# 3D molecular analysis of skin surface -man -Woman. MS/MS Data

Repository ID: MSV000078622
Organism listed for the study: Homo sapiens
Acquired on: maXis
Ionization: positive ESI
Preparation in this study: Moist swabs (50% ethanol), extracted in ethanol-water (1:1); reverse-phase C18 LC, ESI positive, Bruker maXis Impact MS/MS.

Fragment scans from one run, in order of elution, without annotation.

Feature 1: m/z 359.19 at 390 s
#m/e	Abund
85.09	13
97.52	16
104.11	8
133.94	10
135.97	11
148.99	100
149.99	9
150.98	19
164.08	13
212.20	14
247.13	12
316.16	20
341.18	9
355.91	13
359.06	11
359.18	69
359.30	9
359.37	14

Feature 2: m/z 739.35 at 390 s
#m/e	Abund
213.09	10
221.18	9
270.07	10
322.06	11
381.04	10
381.17	62
381.24	10
382.17	30
383.17	12
383.20	9
388.45	9
420.35	10
567.82	10
645.22	13
735.32	8
736.32	9
739.25	9
739.34	100

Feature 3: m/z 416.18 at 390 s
#m/e	Abund
92.54	29
137.35	21
188.07	19
217.57	18
267.16	56
268.16	18
285.17	81
286.17	17
303.18	22
321.18	24
359.21	18
375.15	70
376.16	21
393.16	100
394.16	24
412.19	18
414.16	17
416.27	19

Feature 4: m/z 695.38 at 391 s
#m/e	Abund
96.84	13
133.75	17
148.99	16
149.02	17
151.97	17
154.77	16
180.27	20
226.96	19
303.36	20
335.96	12
357.95	19
359.18	100
360.19	57
361.17	16
375.16	13
381.94	14
561.15	13
621.18	14

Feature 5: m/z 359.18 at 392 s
#m/e	Abund
92.57	12
112.71	14
120.46	3
132.98	11
134.99	8
146.70	10
148.13	8
148.92	15
148.99	100
149.99	11
150.17	4
150.99	12
194.12	3
222.70	7
291.09	5
307.11	10
359.13	9
359.18	62

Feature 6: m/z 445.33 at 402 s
#m/e	Abund
86.46	15
95.51	12
98.10	10
108.68	12
191.29	14
229.05	18
245.15	100
246.15	15
287.19	15
308.99	10
334.62	15
381.16	10

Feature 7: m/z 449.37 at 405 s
#m/e	Abund
139.16	9
178.98	7
262.72	10
293.98	10
322.91	8
324.32	9
335.34	8
346.31	8
347.30	6
354.81	7
386.15	7
391.35	13
392.35	7
393.38	7
406.81	6
413.19	12
427.12	7
449.37	100

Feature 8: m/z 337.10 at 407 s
#m/e	Abund
108.36	22
156.94	21
203.05	15
255.10	20
332.92	8
334.47	4
335.12	16
337.10	100

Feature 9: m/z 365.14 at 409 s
#m/e	Abund
106.87	14
109.88	10
158.96	24
188.93	11
196.97	15
220.10	12
226.95	15
257.14	18
269.37	11
276.04	11
297.24	10
322.05	15
328.88	16
341.31	19
345.32	13
346.90	11
363.17	13
365.13	100

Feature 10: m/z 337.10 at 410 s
#m/e	Abund
80.85	18
120.50	18
129.61	11
135.05	11
166.32	15
197.87	14
226.95	13
227.90	16
236.47	11
267.11	11
268.26	21
313.20	18
322.57	14
325.59	17
327.87	13
337.01	13
337.11	100
337.26	20

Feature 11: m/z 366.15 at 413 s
#m/e	Abund
134.93	47
148.12	58
167.94	63
180.09	52
192.49	29
205.12	67
218.87	37
250.18	41
275.63	20
278.10	47
324.90	52
342.49	42
360.59	27
361.44	18
363.99	25
364.27	38
366.14	100
366.22	22

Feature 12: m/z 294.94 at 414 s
#m/e	Abund
142.84	60
168.08	76
181.12	56
189.13	65
226.95	98
233.67	16
267.97	100
268.06	11
287.53	10
293.17	63
293.21	37
293.23	55
295.11	82

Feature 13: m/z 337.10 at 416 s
#m/e	Abund
107.96	8
138.13	12
182.19	10
201.38	11
203.98	9
213.13	10
226.95	8
238.90	9
242.73	10
275.48	9
298.13	9
306.19	14
310.35	12
322.72	9
337.04	9
337.10	100
337.15	9
337.22	10

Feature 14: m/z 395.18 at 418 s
#m/e	Abund
140.88	9
225.23	15
249.21	12
298.86	9
312.11	15
315.84	9
317.20	13
329.10	6
350.87	9
354.32	10
355.79	14
377.32	10
380.68	7
393.16	10
393.30	12
395.18	100
395.23	20
395.30	12

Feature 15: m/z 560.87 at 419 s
#m/e	Abund
153.18	47
189.03	100
226.94	90
242.32	80
255.05	43
341.38	30
354.88	45
424.88	45
428.88	62
438.94	22
439.35	20
443.76	33
473.02	60
520.13	58
533.16	47
539.01	72
558.39	38
561.09	42

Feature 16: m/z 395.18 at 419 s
#m/e	Abund
82.63	18
147.95	10
225.22	10
226.90	13
226.96	11
231.91	20
248.43	15
268.95	10
300.92	20
348.33	16
353.28	14
360.30	13
392.90	12
393.03	15
393.22	17
393.32	15
394.95	15
395.18	100

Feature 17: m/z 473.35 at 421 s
#m/e	Abund
121.01	20
168.06	17
212.81	12
261.25	16
266.93	13
281.18	13
299.19	20
341.19	24
359.03	12
406.16	10
407.18	11
454.36	11
471.04	13
471.31	14
471.84	18
473.24	16
473.34	100
473.58	12

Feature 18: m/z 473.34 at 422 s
#m/e	Abund
220.94	19
299.13	17
317.90	10
340.15	11
369.13	13
390.85	15
393.17	11
397.03	10
430.89	10
431.22	14
432.17	18
469.67	5
471.42	13
473.27	19
473.35	100
473.40	8

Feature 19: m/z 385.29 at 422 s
#m/e	Abund
82.73	11
222.87	10
300.81	10
310.14	10
316.19	9
319.10	10
320.89	8
347.13	5
359.94	10
364.84	7
382.25	4
383.06	11
385.17	9
385.29	100

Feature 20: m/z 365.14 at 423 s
#m/e	Abund
113.80	19
226.95	12
245.41	14
251.16	15
274.93	17
276.04	9
322.97	12
363.14	8
363.25	17
363.29	12
365.13	100
365.18	22
365.20	13
365.26	11

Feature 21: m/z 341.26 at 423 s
#m/e	Abund
140.02	9
145.35	9
161.12	9
163.07	9
163.10	11
177.48	8
233.70	7
239.27	7
299.18	9
301.00	11
304.74	7
320.34	12
327.01	12
331.92	4
341.11	3
341.20	7
341.26	100
341.65	4

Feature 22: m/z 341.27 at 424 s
#m/e	Abund
83.76	13
122.57	11
135.00	10
155.01	9
163.07	11
172.43	2
189.66	8
217.70	12
248.84	7
268.35	12
272.95	9
301.06	13
314.02	9
339.12	11
339.22	10
341.27	100
341.44	6

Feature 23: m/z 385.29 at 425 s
#m/e	Abund
128.56	11
267.21	6
267.88	11
286.41	10
292.91	8
311.25	10
325.27	7
338.25	10
362.80	10
366.16	7
383.19	10
383.24	15
383.28	8
383.68	7
385.04	14
385.13	10
385.17	11
385.29	100

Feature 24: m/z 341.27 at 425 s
#m/e	Abund
101.83	14
119.09	18
163.07	12
165.22	10
184.02	13
220.01	16
269.39	13
339.63	15
341.27	100

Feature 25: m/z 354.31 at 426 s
#m/e	Abund
135.06	14
216.92	16
234.19	13
236.88	12
243.59	15
243.93	15
250.17	17
274.90	14
288.90	25
313.29	29
314.29	15
317.87	20
319.75	18
331.31	16
332.30	14
338.35	19
351.92	15
354.32	100

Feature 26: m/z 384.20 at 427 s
#m/e	Abund
191.10	100
203.63	68
272.07	57
304.80	38
341.22	66
380.62	55
383.96	60
384.03	53

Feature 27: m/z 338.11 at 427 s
#m/e	Abund
100.13	66
112.52	42
163.15	45
167.66	52
169.10	42
190.14	67
205.11	52
206.91	42
276.90	52
277.16	75
292.90	66
298.28	44
301.26	31
322.31	61
337.99	16
338.10	100
338.35	37

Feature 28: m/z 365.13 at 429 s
#m/e	Abund
195.11	13
217.11	8
226.95	11
235.13	8
257.12	12
265.11	11
273.14	11
285.14	12
298.26	12
299.20	8
308.93	9
331.26	13
336.93	10
345.13	11
346.07	9
363.25	11
363.29	8
365.13	100

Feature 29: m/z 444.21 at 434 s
#m/e	Abund
135.06	19
239.23	17
295.20	34
313.20	28
387.21	26
402.90	17
403.18	100
404.18	19
405.18	19
405.22	16
405.39	15
409.27	24
414.06	26
421.19	51
422.19	16
425.28	23
431.97	20
444.32	19

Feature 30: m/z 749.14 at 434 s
#m/e	Abund
89.65	20
148.98	42
160.87	20
241.87	23
297.25	18
353.22	24
387.22	100
388.21	34
392.88	26
409.20	44
410.19	41
411.19	24
477.20	25
519.16	20
545.15	20
634.07	26
695.13	19
749.14	24

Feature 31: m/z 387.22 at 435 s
#m/e	Abund
84.54	6
88.15	5
92.36	10
113.44	11
119.94	4
143.25	12
148.90	14
148.99	100
150.98	9
151.15	9
230.99	9
345.89	7
385.15	15
385.23	10
385.29	15
387.14	10
387.22	51
387.28	11

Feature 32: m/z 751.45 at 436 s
#m/e	Abund
148.99	6
185.85	8
191.05	12
205.91	7
387.22	100
388.22	39
389.21	15
390.21	7
392.30	10
392.90	6
409.20	6
477.16	7
501.69	6
545.18	6
613.14	7
681.16	7
749.51	8
751.52	7

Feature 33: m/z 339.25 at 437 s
#m/e	Abund
106.62	2
116.25	4
150.08	2
184.65	3
186.81	2
190.67	4
216.41	7
226.04	6
226.12	6
282.65	4
337.02	4
337.10	22
339.02	6
339.25	100

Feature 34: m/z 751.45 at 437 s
#m/e	Abund
99.44	12
148.99	23
233.16	14
241.29	11
280.15	15
296.13	17
387.21	100
388.22	16
389.23	17
406.29	11
410.20	14
411.19	14
542.17	13
543.35	13
545.19	14
681.12	13
751.51	24
751.56	14

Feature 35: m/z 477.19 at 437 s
#m/e	Abund
114.07	11
118.73	9
122.06	10
160.17	12
172.09	17
239.24	17
240.24	12
308.89	11
325.91	10
408.98	10
409.19	100
409.25	17
410.20	27
410.23	12
411.23	13
460.15	9
477.18	9
477.34	12

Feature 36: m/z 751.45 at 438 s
#m/e	Abund
116.35	22
148.99	34
240.63	20
276.96	14
331.10	13
387.22	100
387.28	15
388.14	13
388.21	13
389.22	18
409.20	52
411.19	12
445.50	18
467.16	13
477.19	13
480.15	13
544.68	14
694.34	12

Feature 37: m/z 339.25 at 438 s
#m/e	Abund
123.64	7
149.60	7
151.39	6
182.59	7
186.37	4
211.15	4
251.24	8
301.15	7
321.27	10
323.14	5
328.44	5
335.78	3
337.10	29
337.23	5
337.60	4
339.12	6
339.14	7
339.25	100

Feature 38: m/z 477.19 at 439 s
#m/e	Abund
113.07	17
123.11	15
238.96	15
240.24	14
256.16	15
270.96	11
298.15	15
362.68	16
365.15	19
409.20	100
410.19	31
411.21	12
412.98	10
461.17	11
475.16	17
475.28	14
475.34	14
477.24	14

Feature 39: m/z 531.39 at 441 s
#m/e	Abund
133.39	12
145.03	24
148.99	13
190.98	14
220.92	20
266.94	17
285.17	13
314.77	21
316.19	11
366.12	14
417.18	16
447.22	12
463.78	23
472.36	15
477.18	21
489.47	21
529.28	17
531.39	100

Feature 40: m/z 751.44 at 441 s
#m/e	Abund
127.67	23
245.07	14
273.18	17
312.88	15
366.13	15
387.22	100
388.22	43
388.97	13
389.24	33
409.20	20
410.20	21
477.18	15
545.17	13
546.17	14
547.19	16
613.16	19
645.37	21
749.14	15

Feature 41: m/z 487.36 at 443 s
#m/e	Abund
216.93	19
284.52	13
295.19	24
313.15	14
313.21	16
331.63	22
373.79	16
390.45	13
403.18	53
421.19	29
439.16	15
439.20	20
451.81	14
453.29	14
484.28	18
485.11	28
485.35	17
487.36	100

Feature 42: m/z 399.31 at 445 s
#m/e	Abund
84.24	5
137.03	6
152.60	7
189.90	4
208.32	5
215.45	6
226.42	5
232.05	4
250.72	5
263.09	5
283.27	5
296.29	4
333.39	5
396.10	5
397.29	5
397.31	6
399.24	6
399.31	100

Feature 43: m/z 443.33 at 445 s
#m/e	Abund
81.54	16
87.38	9
88.96	11
120.12	10
125.08	18
225.11	15
313.21	14
314.21	10
331.22	14
350.23	11
359.89	9
403.19	12
421.20	25
422.20	11
423.21	9
439.21	9
443.33	100
443.43	10

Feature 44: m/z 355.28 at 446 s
#m/e	Abund
85.73	9
102.49	8
178.13	7
222.33	7
252.12	8
253.23	7
287.39	7
289.17	8
295.28	14
313.29	20
329.90	8
331.31	6
332.30	7
335.19	9
350.33	8
353.30	8
355.15	7
355.28	100

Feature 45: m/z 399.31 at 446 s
#m/e	Abund
111.12	15
226.48	12
299.39	5
313.21	12
329.18	9
335.18	10
399.20	11
399.31	100

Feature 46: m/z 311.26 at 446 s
#m/e	Abund
122.62	25
156.96	31
175.14	34
214.87	31
251.09	23
254.23	29
309.11	9
309.65	7
311.14	25
311.26	100
311.48	7

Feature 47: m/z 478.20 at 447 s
#m/e	Abund
114.07	19
223.08	14
247.00	12
335.62	11
366.12	11
409.20	100
410.16	11
410.20	31
410.24	9
411.20	10
411.67	5
412.19	15
437.10	15
445.98	11
453.21	14
475.34	15
476.39	5

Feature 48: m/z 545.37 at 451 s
#m/e	Abund
219.20	17
270.97	19
283.90	25
369.32	17
394.80	17
403.58	18
409.20	40
411.20	23
476.87	24
477.19	27
478.18	19
545.15	21
545.25	26
545.36	100
545.54	10

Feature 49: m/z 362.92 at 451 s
#m/e	Abund
83.68	44
133.50	47
144.49	40
191.95	36
221.22	67
226.95	100
250.08	62
258.19	49
292.93	78
294.90	49
346.24	88
347.19	45
361.15	45
361.21	53
363.10	36
363.13	34
363.19	55
363.30	51

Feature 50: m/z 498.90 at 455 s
#m/e	Abund
82.03	26
163.69	59
226.15	44
226.95	48
296.93	26
299.13	27
362.93	100
364.93	33
386.87	46
428.89	64
430.91	31
431.90	40
433.17	27
435.20	47
437.23	34
495.65	43
498.89	51
499.25	27

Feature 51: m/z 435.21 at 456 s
#m/e	Abund
144.50	15
202.08	24
226.57	19
301.27	11
305.27	14
315.76	15
319.18	16
320.87	14
353.26	11
388.11	25
409.29	17
411.28	19
415.06	9
433.19	16
433.25	16
435.21	100
435.33	6
435.43	21

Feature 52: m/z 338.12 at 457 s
#m/e	Abund
78.15	26
95.28	29
99.98	23
100.98	30
102.87	12
234.94	24
270.89	29
302.61	29
321.78	18
321.98	5
336.62	8
338.06	33
338.11	100
338.23	24
338.32	21

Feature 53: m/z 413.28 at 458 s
#m/e	Abund
130.90	21
149.41	17
226.95	13
278.89	20
300.40	13
304.25	21
350.20	20
353.25	14
353.28	14
364.58	20
371.23	14
375.32	18
377.27	15
411.16	16
411.19	13
411.31	25
413.24	51
413.29	100

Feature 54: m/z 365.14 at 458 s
#m/e	Abund
153.05	12
158.96	20
168.92	14
194.14	8
204.92	8
226.95	11
240.24	13
244.10	7
317.27	12
341.22	13
365.13	100
365.19	13
365.23	3

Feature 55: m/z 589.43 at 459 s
#m/e	Abund
146.95	22
159.09	26
226.95	24
237.62	35
320.87	22
365.14	28
489.33	16
503.06	20
569.42	18
589.43	100
589.50	31

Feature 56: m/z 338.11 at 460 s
#m/e	Abund
80.26	44
95.74	66
109.10	53
113.00	36
113.09	41
135.00	53
173.04	37
235.86	78
254.56	49
263.54	56
338.10	100
338.35	49

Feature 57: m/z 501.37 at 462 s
#m/e	Abund
147.70	17
158.97	20
170.98	6
226.95	11
320.72	11
332.29	15
337.11	18
345.24	19
435.21	21
492.46	14
493.17	7
499.72	12
501.33	14
501.37	100
501.43	6

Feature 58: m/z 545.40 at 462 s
#m/e	Abund
242.99	24
277.79	4
283.26	6
298.15	22
336.26	24
362.93	15
393.20	21
436.23	36
502.88	24
545.40	100

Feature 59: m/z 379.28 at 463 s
#m/e	Abund
214.05	29
258.12	25
311.05	36
311.21	24
315.78	5
333.56	21
337.16	17
339.23	25
348.81	34
376.32	40
377.23	28
377.31	39
379.22	30
379.28	100

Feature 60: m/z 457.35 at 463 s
#m/e	Abund
266.20	9
286.66	5
292.95	3
324.21	12
376.20	15
377.28	9
378.98	16
419.21	10
426.17	16
455.16	15
457.35	100

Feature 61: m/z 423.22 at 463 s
#m/e	Abund
109.58	13
120.73	11
128.14	17
139.58	11
218.92	17
287.19	11
288.92	13
312.53	13
350.88	11
352.84	13
389.24	11
398.34	17
421.24	13
421.35	15
423.13	20
423.21	100
423.28	10
423.33	12

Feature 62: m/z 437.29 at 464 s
#m/e	Abund
82.41	22
83.80	11
148.94	21
152.95	25
254.93	22
284.99	13
285.01	10
286.28	16
325.21	40
345.10	13
355.52	23
388.85	15
403.24	17
434.53	14
435.21	100
435.36	15
437.21	17
437.29	20

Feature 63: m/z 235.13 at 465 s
#m/e	Abund
104.17	30
121.03	7
124.58	31
135.05	27
149.08	29
165.93	23
195.37	29
222.57	26
233.08	25
235.10	29
235.13	100

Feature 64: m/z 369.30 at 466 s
#m/e	Abund
198.41	10
199.38	6
208.91	3
225.97	14
240.42	19
247.36	5
276.50	14
285.83	14
286.92	18
369.15	10
369.30	100
369.52	9

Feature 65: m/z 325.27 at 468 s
#m/e	Abund
101.44	25
113.06	27
208.97	23
265.25	22
271.13	19
285.28	25
285.34	5
306.69	7
325.15	19
325.21	28
325.27	100

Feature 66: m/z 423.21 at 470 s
#m/e	Abund
123.04	8
161.59	11
207.04	9
261.10	9
295.21	10
295.74	11
312.86	11
325.22	9
337.11	10
354.88	9
360.30	9
366.74	11
376.32	11
378.18	11
382.26	12
392.53	9
395.21	12
423.21	100

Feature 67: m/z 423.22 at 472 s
#m/e	Abund
150.73	7
151.15	9
161.53	10
173.12	7
230.59	6
242.12	6
264.49	6
288.92	6
290.92	7
294.89	7
318.78	9
337.10	7
384.19	7
393.53	6
415.65	6
423.21	100
423.27	6
423.27	18

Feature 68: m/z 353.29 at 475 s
#m/e	Abund
84.98	43
111.06	55
113.35	59
144.80	54
236.94	59
268.44	40
278.60	39
296.29	42
313.28	100
313.31	51
315.29	41
331.29	39
332.30	87
351.16	52
353.08	40
353.14	46
353.17	46
353.28	71

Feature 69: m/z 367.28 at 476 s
#m/e	Abund
143.10	11
150.54	8
171.75	9
172.14	10
202.29	10
204.02	10
208.81	9
264.28	13
267.91	11
301.21	7
312.05	11
339.35	12
359.16	13
365.14	79
367.14	10
367.23	11
367.28	100
367.45	10

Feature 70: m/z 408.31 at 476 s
#m/e	Abund
108.04	33
149.52	40
192.14	27
195.11	36
221.16	33
236.16	34
250.18	100
266.16	35
267.18	42
296.69	37
296.87	12
317.24	32
325.08	25
362.30	23
391.35	36
406.29	37
406.30	28
408.32	34

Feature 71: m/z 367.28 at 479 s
#m/e	Abund
111.64	8
123.14	9
138.10	8
142.31	8
188.93	7
234.40	6
236.41	7
251.23	6
267.07	6
297.07	6
300.61	7
301.21	29
321.23	6
324.71	6
328.19	6
365.14	34
367.14	8
367.28	100

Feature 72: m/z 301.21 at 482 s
#m/e	Abund
95.08	30
148.55	4
184.89	31
187.08	24
189.27	21
257.25	24
258.25	42
267.17	29
277.26	12
301.21	100

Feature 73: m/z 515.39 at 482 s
#m/e	Abund
226.95	25
227.08	8
352.26	18
376.89	25
387.44	4
444.76	18
449.13	18
460.08	11
470.98	18
513.28	27
515.01	8
515.27	24
515.33	20
515.39	100

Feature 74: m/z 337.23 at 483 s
#m/e	Abund
118.52	12
137.81	19
139.11	17
170.12	11
197.06	12
207.09	15
212.09	14
231.80	22
261.02	15
267.24	17
301.37	17
321.21	13
321.31	18
332.22	12
337.05	21
337.10	100
337.17	14
337.24	57
